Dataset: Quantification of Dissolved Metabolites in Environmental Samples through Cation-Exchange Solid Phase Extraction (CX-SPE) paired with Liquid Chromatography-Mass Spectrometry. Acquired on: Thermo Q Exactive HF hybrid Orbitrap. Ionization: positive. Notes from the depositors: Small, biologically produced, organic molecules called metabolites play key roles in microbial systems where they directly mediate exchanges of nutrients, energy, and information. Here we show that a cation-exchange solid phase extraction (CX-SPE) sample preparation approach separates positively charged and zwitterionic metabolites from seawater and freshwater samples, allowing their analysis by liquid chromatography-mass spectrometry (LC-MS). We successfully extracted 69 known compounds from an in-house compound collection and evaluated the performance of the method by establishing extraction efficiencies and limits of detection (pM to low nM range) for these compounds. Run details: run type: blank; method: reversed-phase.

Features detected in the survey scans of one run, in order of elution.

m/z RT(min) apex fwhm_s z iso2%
254.082 0.69 1.2e5 3 - -
462.861 0.69 5.0e5 2 - -
394.874 0.69 4.9e5 2 - -
411.864 0.69 4.8e5 2 - -
862.790 0.69 4.5e5 1 - -
711.822 0.69 4.4e5 2 - -
479.852 0.69 4.4e5 2 - -
615.824 0.69 4.2e5 2 - -
547.838 0.69 4.1e5 2 - -
672.350 0.69 3.9e5 1 - -
581.108 0.69 3.8e5 2 - -
326.887 0.69 3.8e5 2 - -
261.914 0.69 3.8e5 2 - -
343.877 0.69 3.6e5 2 - -
854.812 0.69 3.5e5 2 - -
751.802 0.69 3.4e5 1 - -
530.849 0.69 3.3e5 2 - -
448.885 0.69 3.1e5 2 - -
810.776 0.69 3.1e5 1 - -
380.898 0.69 3.0e5 2 - -
372.046 0.69 2.9e5 4 - -
680.845 0.69 2.8e5 1 - -
666.825 0.69 2.7e5 2 - -
649.095 0.69 2.6e5 2 - -
564.829 0.69 2.6e5 2 - -
524.850 0.69 2.5e5 2 - -
465.875 0.69 2.5e5 1 - -
796.799 0.69 2.3e5 1 - -
190.912 0.69 2.2e5 2 - -
577.862 0.69 1.7e5 1 - -
728.812 0.69 1.7e5 1 - -
660.824 0.69 1.7e5 2 - -
597.845 0.69 1.2e5 1 - -
275.889 0.70 5.3e5 2 - -
139.915 0.70 5.1e5 2 - -
837.794 0.70 4.5e5 1 - -
769.807 0.70 4.3e5 1 - -
742.789 0.70 3.9e5 2 - -
513.121 0.70 3.5e5 3 - -
373.899 0.70 3.3e5 2 - -
606.814 0.70 3.3e5 2 - -
441.887 0.70 3.3e5 2 - -
674.801 0.70 3.3e5 2 - -
538.827 0.70 3.2e5 2 - -
811.792 0.70 2.5e5 2 - -
592.837 0.70 2.4e5 2 - -
186.045 0.70 2.4e5 6 - -
496.842 0.70 2.4e5 1 - -
509.875 0.70 2.3e5 2 - -
125.939 0.70 2.3e5 2 - -
397.888 0.70 2.1e5 1 - -
526.864 0.70 1.6e5 1 - -
203.053 0.70 1.5e5 3 - -
702.837 0.70 4.7e5 1 - -
305.912 0.70 4.5e5 2 - -
607.830 0.70 4.3e5 1 - -
148.993 0.70 3.5e5 3 - -
470.839 0.70 3.2e5 2 - -
388.875 0.70 3.0e5 2 - -
128.068 0.70 2.9e5 2 - -
650.824 0.70 2.9e5 1 - -
157.170 0.70 2.5e5 2 - -
623.804 0.70 2.1e5 1 - -
213.110 0.70 1.8e5 6 - -
137.069 0.70 1.4e5 3 - -
666.086 0.70 1.4e5 1 - -
514.849 0.71 3.9e5 1 - -
530.111 0.71 3.6e5 2 - -
178.059 0.71 3.5e5 1 - -
402.852 0.71 3.3e5 2 - -
334.864 0.71 2.9e5 2 - -
456.862 0.71 2.8e5 2 - -
237.925 0.71 2.3e5 2 - -
390.890 0.71 2.2e5 2 - -
213.146 0.71 8.2e4 4 - -
488.846 0.71 5.0e5 1 - -
446.861 0.71 4.5e5 1 - -
164.080 0.71 3.3e5 2 - -
322.902 0.71 2.6e5 2 - -
152.029 0.71 2.3e5 5 - -
191.104 0.71 1.5e5 4 - -
309.870 0.71 1.4e5 1 - -
181.899 0.71 1.3e5 2 - -
180.895 0.71 8.3e4 3 - -
310.859 0.72 4.9e5 2 - -
521.810 0.72 4.9e5 1 - -
266.877 0.72 4.5e5 2 - -
617.833 0.72 4.3e5 1 - -
606.788 0.72 4.2e5 1 - -
95.019 0.72 4.0e5 7 - -
478.817 0.72 3.9e5 1 - -
675.791 0.72 3.8e5 1 - -
632.079 0.72 3.6e5 2 - -
395.836 0.72 3.4e5 2 - -
563.795 0.72 3.0e5 1 - -
592.810 0.72 2.8e5 1 - -
520.082 0.72 2.7e5 2 - -
702.810 0.72 2.6e5 1 - -
160.108 0.72 2.5e5 2 - -
158.003 0.72 2.4e5 1 - -
360.969 0.72 2.4e5 2 - -
361.953 0.72 2.3e5 2 - -
438.829 0.72 2.3e5 1 - -
223.884 0.72 2.2e5 2 - -
461.120 0.72 2.2e5 2 - -
167.922 0.72 2.2e5 2 - -
353.852 0.72 2.2e5 2 - -
409.813 0.72 2.1e5 1 - -
605.060 0.72 2.1e5 1 - -
565.792 0.72 2.0e5 1 - -
365.105 0.72 2.0e5 4 - -
339.892 0.72 1.9e5 2 - -
254.915 0.72 1.9e5 2 - -
289.971 0.72 1.8e5 2 - -
397.910 0.72 1.7e5 3 - -
268.874 0.72 1.7e5 1 - -
324.836 0.72 1.7e5 1 - -
394.848 0.72 1.7e5 1 - -
717.056 0.72 1.7e5 1 - -
379.150 0.72 1.7e5 2 - -
478.097 0.72 1.6e5 2 - -
424.870 0.72 1.5e5 2 - -
225.881 0.72 1.4e5 2 - -
526.838 0.72 1.3e5 2 - -
145.097 0.72 1.3e5 3 - -
437.102 0.72 9.6e4 2 - -
90.092 0.72 7.3e4 1 - -
178.107 0.72 4.0e5 2 - -
130.086 0.72 3.3e5 3 - -
117.066 0.72 3.2e5 2 - -
435.104 0.72 3.1e5 2 - -
375.037 0.72 2.7e5 2 - -
441.860 0.72 2.5e5 2 - -
249.898 0.72 2.3e5 2 - -
271.905 0.72 2.2e5 2 - -
162.076 0.72 2.0e5 3 - -
334.876 0.72 1.9e5 2 - -
414.841 0.72 1.6e5 2 - -
236.939 0.72 1.6e5 3 - -
161.092 0.72 1.5e5 4 - -
134.081 0.72 1.3e5 2 - -
397.019 0.72 1.3e5 2 - -
148.060 0.72 1.3e5 3 - -
445.946 0.72 1.2e5 2 - -
329.864 0.72 1.2e5 1 - -
228.232 0.72 8.9e4 11 - -
236.149 0.72 8.6e4 3 - -
156.077 0.72 8.2e4 6 - -
355.900 0.72 8.1e4 1 - -
375.139 0.72 6.9e4 2 - -
218.960 0.72 6.3e4 1 - -
91.055 0.73 3.7e5 7 - -
356.883 0.73 2.8e5 2 - -
113.035 0.73 2.6e5 4 - -
210.074 0.73 2.6e5 4 - -
122.060 0.73 2.5e5 2 - -
199.996 0.73 2.5e5 6 - -
142.948 0.73 2.2e5 3 - -
125.032 0.73 2.1e5 4 - -
130.047 0.73 1.8e5 2 - -
210.964 0.73 1.8e5 2 - -
419.853 0.73 1.7e5 2 - -
103.095 0.73 1.4e5 9 - -
153.055 0.73 1.3e5 33 - -
95.024 0.73 1.1e5 6 - -
100.051 0.73 1.1e5 2 - -
168.025 0.73 9.6e4 3 - -
257.968 0.73 8.9e4 2 - -
103.051 0.73 8.7e4 4 - -
153.127 0.73 8.3e4 7 - -
164.092 0.73 7.5e4 2 - -
584.796 0.73 7.4e4 2 - -
212.074 0.73 4.8e5 25 1 -
98.060 0.73 3.9e5 2 - -
98.084 0.73 3.3e5 2 - -
146.081 0.73 2.7e5 3 - -
146.980 0.73 2.6e5 7 - -
185.944 0.73 2.6e5 2 - -
119.045 0.73 1.8e5 3 - -
97.076 0.73 1.7e5 2 - -
371.187 0.73 1.5e5 3 - -
166.107 0.73 1.3e5 2 - -
99.092 0.73 1.3e5 2 - -
132.077 0.73 1.2e5 4 - -
142.097 0.73 1.2e5 3 - -
225.196 0.73 1.1e5 7 - -
337.153 0.73 9.7e4 2 - -
133.065 0.73 9.7e4 6 - -
134.045 0.73 9.5e4 5 - -
101.071 0.73 9.1e4 8 - -
178.009 0.73 9.0e4 2 - -
223.012 0.73 8.5e4 4 - -
270.922 0.73 8.5e4 2 - -
285.913 0.73 7.7e4 2 - -
111.985 0.73 6.5e4 2 - -
142.939 0.74 3.3e5 3 - -
180.883 0.74 2.9e5 1 - -
132.066 0.74 2.1e5 5 - -
207.985 0.74 1.8e5 6 - -
238.085 0.74 1.7e5 3 - -
